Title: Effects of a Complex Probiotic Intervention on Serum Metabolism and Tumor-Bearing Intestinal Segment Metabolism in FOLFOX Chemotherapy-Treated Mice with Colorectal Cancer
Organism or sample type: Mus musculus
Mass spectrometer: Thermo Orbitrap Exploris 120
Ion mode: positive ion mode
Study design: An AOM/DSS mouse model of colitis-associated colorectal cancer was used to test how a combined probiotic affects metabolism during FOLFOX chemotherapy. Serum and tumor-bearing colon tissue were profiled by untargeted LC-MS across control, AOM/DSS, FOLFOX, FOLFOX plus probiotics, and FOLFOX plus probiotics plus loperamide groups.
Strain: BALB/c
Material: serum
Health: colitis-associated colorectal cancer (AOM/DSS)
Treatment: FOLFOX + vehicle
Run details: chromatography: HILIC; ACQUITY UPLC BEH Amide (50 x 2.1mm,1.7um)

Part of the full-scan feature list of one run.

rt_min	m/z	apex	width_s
0.71	870.656	3.5e5	7
0.71	750.538	3.4e5	5
0.71	200.237	3.2e5	4
0.71	864.573	2.4e5	5
0.71	205.086	1.7e5	17
0.72	125.071	1.8e6	7
0.72	842.625	1.1e6	7
0.72	146.060	4.0e5	25
0.72	153.066	3.1e5	9
0.72	104.107	2.9e5	5
0.72	97.076	2.8e5	41
0.72	772.073	2.2e5	8
0.72	163.042	2.2e5	3
0.72	113.071	2.0e5	9
0.72	143.081	1.8e5	29
0.72	858.591	1.7e5	26
0.72	135.044	1.6e5	29
0.72	802.551	1.6e5	4
0.72	717.591	1.4e5	6
0.73	300.290	6.8e5	4
0.73	149.023	4.6e5	62
0.73	191.023	2.7e5	5
0.73	712.454	2.7e5	7
0.73	149.071	2.2e5	29
0.73	628.499	2.2e5	42
0.73	150.055	2.1e5	20
0.73	1161.342	2.0e5	5
0.73	668.561	1.9e5	15
0.73	1173.846	1.8e5	5
0.74	226.180	1.5e6	4
0.74	244.191	1.3e6	4
0.74	198.185	3.8e5	3
0.74	132.102	3.2e5	29
0.74	180.175	3.0e5	3
0.74	627.534	2.8e5	36
0.74	266.172	2.8e5	3
0.75	158.060	5.3e5	29
0.75	72.081	4.5e5	33
0.75	568.340	3.3e5	17
0.75	130.086	3.1e5	7
